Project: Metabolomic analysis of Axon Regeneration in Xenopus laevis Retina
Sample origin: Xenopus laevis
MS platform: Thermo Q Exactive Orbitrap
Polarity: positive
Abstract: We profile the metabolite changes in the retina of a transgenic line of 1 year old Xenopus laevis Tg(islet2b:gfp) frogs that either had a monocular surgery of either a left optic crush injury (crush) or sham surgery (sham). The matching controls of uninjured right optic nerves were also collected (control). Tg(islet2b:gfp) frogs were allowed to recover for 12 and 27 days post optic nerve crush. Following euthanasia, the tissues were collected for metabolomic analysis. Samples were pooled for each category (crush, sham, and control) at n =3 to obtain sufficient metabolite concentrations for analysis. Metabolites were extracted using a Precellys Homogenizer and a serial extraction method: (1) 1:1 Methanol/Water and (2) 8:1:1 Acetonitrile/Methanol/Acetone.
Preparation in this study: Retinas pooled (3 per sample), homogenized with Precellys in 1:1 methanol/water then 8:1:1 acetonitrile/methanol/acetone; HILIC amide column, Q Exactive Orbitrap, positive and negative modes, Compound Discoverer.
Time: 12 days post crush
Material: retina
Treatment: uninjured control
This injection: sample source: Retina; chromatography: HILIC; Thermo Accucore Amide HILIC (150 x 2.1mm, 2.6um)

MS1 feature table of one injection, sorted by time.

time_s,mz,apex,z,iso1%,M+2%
216,426.357,4.6e5,1,28,-
216,195.149,3.3e5,-,-,-
216,79.990,2.3e5,-,-,-
216,263.088,2.3e5,-,-,-
216,88.112,2.2e5,-,-,-
216,555.362,2.0e5,1,37,-
216,448.341,1.9e5,-,-,-
216,101.108,1.6e5,-,-,-
216,472.341,1.6e5,1,27,-
216,216.195,1.5e5,-,-,-
217,400.341,1.6e5,-,-,-
219,528.307,8.1e5,1,35,-
219,219.149,6.8e5,1,17,-
219,554.323,1.4e5,-,-,-
221,480.307,5.0e5,-,-,-
221,503.295,4.7e5,1,15,-
221,318.227,1.7e5,-,-,-
221,452.276,1.4e5,-,-,-
223,184.073,5.4e5,-,-,-
224,568.361,2.8e5,1,35,-
224,126.128,2.7e5,-,-,-
224,481.311,1.4e5,-,-,-
225,144.138,1.8e5,-,-,-
226,95.024,5.1e5,-,-,-
226,80.050,4.2e5,-,-,-
227,197.114,2.8e5,-,-,-
228,171.149,3.1e5,-,-,-
230,570.354,1.5e6,1,36,6
230,184.073,9.2e5,-,-,-
230,546.354,6.7e5,1,26,-
230,703.573,2.2e5,1,52,-
230,548.370,1.7e5,1,29,-
230,590.320,1.5e5,1,37,-
230,469.311,1.4e5,-,-,-
230,142.083,1.4e5,-,-,-
231,520.339,1.9e6,1,29,-
231,524.370,6.8e5,-,-,-
231,508.338,4.1e5,1,28,-
231,518.323,3.9e5,1,34,-
231,482.323,2.3e5,1,30,-
231,454.291,2.1e5,-,-,-
231,422.193,2.0e5,-,-,-
231,516.307,1.6e5,-,-,-
232,118.123,7.7e5,-,-,-
232,362.253,5.3e5,-,-,-
232,143.118,3.1e5,-,-,-
232,155.118,3.1e5,-,-,-
232,124.112,1.4e5,-,-,-
233,468.307,4.7e5,-,-,-
233,492.307,2.4e5,1,29,-
234,84.058,6.9e5,-,-,-
234,96.064,6.0e5,-,-,-
234,525.373,2.2e5,-,-,-
238,379.279,1.5e5,-,-,-
239,502.255,2.1e5,-,-,-
239,462.224,2.0e5,1,28,-
239,382.161,1.5e5,-,-,-
240,269.087,8.8e5,1,14,-
240,103.131,8.5e5,-,-,-
240,197.114,3.1e5,-,-,-
240,167.118,2.6e5,-,-,-
240,278.066,2.1e5,2,45,-
243,146.117,6.0e5,-,-,-
243,167.063,2.3e5,-,-,-
247,103.095,1.8e5,-,-,-
249,572.297,1.5e5,1,35,-
250,210.133,1.4e6,-,-,-
251,295.128,6.9e5,1,14,-
251,127.086,1.5e5,-,-,-
252,111.092,1.4e6,-,-,-
252,246.206,1.3e6,1,15,-
252,84.058,6.6e5,-,-,-
252,168.113,5.2e5,-,-,-
252,141.102,4.8e5,-,-,-
252,240.180,3.8e5,-,-,-
252,115.087,3.4e5,-,-,-
252,182.128,3.1e5,-,-,-
252,170.128,2.4e5,-,-,-
252,124.097,1.9e5,-,-,-
252,195.098,1.6e5,-,-,-
252,159.112,1.4e5,-,-,-
253,101.071,3.4e5,-,-,-
255,211.136,8.4e5,-,-,-
256,84.058,6.1e5,-,-,-
257,82.049,5.5e5,-,-,-
257,485.357,3.8e5,-,-,-
257,157.097,2.7e5,-,-,-
257,427.245,2.2e5,-,-,-
258,232.115,3.2e5,-,-,-
258,134.117,2.2e5,-,-,-
260,254.159,6.5e5,1,9,-
260,296.209,4.9e5,1,16,29
260,626.391,2.8e5,1,33,-
260,322.240,2.3e5,-,-,-
260,158.117,1.5e5,-,-,-
261,86.097,1.0e6,1,6,-
261,129.102,8.9e5,-,-,-
261,97.076,7.2e5,1,7,-
261,117.113,5.6e5,-,-,-
261,352.181,3.6e5,1,25,-
261,246.169,2.1e5,-,-,-
261,224.175,1.5e5,-,-,-
262,135.091,9.9e5,1,9,-
262,100.087,8.2e5,1,5,-
262,168.126,3.3e5,-,-,-
262,160.133,1.8e5,-,-,-
262,99.092,1.5e5,-,-,-
267,225.071,1.2e6,1,8,15
267,165.051,9.8e5,1,6,16
267,206.077,6.6e5,1,12,13
267,74.061,5.6e5,-,-,-
267,521.334,5.1e5,1,31,34
267,139.086,2.1e5,-,-,-
267,184.045,1.9e5,-,-,-
267,212.985,1.7e5,-,-,-
267,226.072,1.6e5,-,-,-
268,441.331,1.5e5,1,28,-
270,132.081,1.6e5,-,-,-
271,90.092,7.9e5,-,-,-
271,222.169,5.3e5,-,-,-
271,122.096,3.0e5,-,-,-
271,83.057,2.6e5,-,-,-
272,205.097,7.3e5,1,17,-
272,485.357,4.8e5,-,-,-
272,131.081,3.9e5,-,-,-
272,222.054,2.6e5,-,-,-
272,82.066,2.3e5,-,-,-
272,160.096,1.9e5,-,-,-
272,89.079,1.5e5,-,-,-
273,241.049,8.2e5,-,-,-
273,178.107,2.0e5,-,-,-
273,169.133,1.6e5,-,-,-
277,196.003,8.6e5,-,-,-
277,278.066,4.7e5,-,-,-
277,134.117,4.5e5,-,-,-
277,208.117,3.6e5,-,-,-
277,181.028,3.0e5,-,-,-
277,157.097,3.0e5,-,-,-
277,237.030,2.7e5,-,-,-
277,199.001,2.4e5,-,-,-
277,196.144,2.3e5,-,-,-
277,296.242,2.3e5,-,-,-
277,244.092,2.2e5,-,-,-
277,168.123,2.1e5,-,-,-
277,85.076,2.1e5,-,-,-
277,134.081,1.5e5,-,-,-
277,207.112,1.4e5,-,-,-
278,79.990,6.6e5,-,-,-
278,84.081,2.0e5,-,-,-
280,302.195,3.1e5,-,-,-
280,278.568,2.3e5,-,-,-
280,256.024,1.5e5,-,-,-
280,183.162,1.4e5,-,-,-
281,116.107,8.1e5,1,8,-
281,120.081,2.4e5,-,-,-
281,284.098,2.4e5,-,-,-
281,200.023,1.7e5,-,-,-
282,197.000,1.6e5,-,-,-
283,104.078,1.6e5,-,-,-
284,104.117,2.9e5,-,-,-
285,82.066,2.9e5,-,-,-
285,103.059,1.6e5,-,-,-
286,105.104,1.2e6,1,6,-
286,79.990,6.8e5,-,-,-
286,207.206,2.2e5,-,-,-
286,243.183,2.0e5,-,-,-
286,148.114,1.4e5,-,-,-
288,106.086,1.1e6,-,-,-
288,83.057,1.7e5,-,-,-
289,208.117,3.2e5,1,10,-
292,104.109,1.6e6,-,-,-
292,104.103,4.3e5,-,-,-
292,120.102,3.4e5,-,-,-
292,104.097,2.7e5,-,-,-
292,173.128,2.5e5,-,-,-
292,104.079,2.2e5,-,-,-
294,102.092,9.9e5,-,-,-
295,104.136,2.6e5,-,-,-
295,104.118,1.9e5,-,-,-
298,97.040,1.6e6,-,-,-
298,104.096,4.1e5,-,-,-
298,104.135,2.9e5,-,-,-
298,278.568,2.7e5,-,-,-
298,208.117,2.7e5,-,-,-
298,104.079,2.4e5,-,-,-
298,203.995,2.1e5,-,-,-
298,104.115,1.9e5,-,-,-
298,192.123,1.5e5,-,-,-
302,323.224,1.3e6,1,8,-
302,91.114,8.4e5,-,-,-
302,243.183,2.8e5,-,-,-
302,121.974,1.8e5,-,-,-
302,164.128,1.6e5,-,-,-
302,345.206,1.6e5,-,-,-
303,144.982,1.7e6,-,-,-
303,232.115,1.6e6,1,8,-
303,137.118,1.3e6,1,13,4
303,265.111,3.7e5,1,15,-
303,215.125,1.7e5,-,-,-
304,80.994,1.7e5,-,-,-
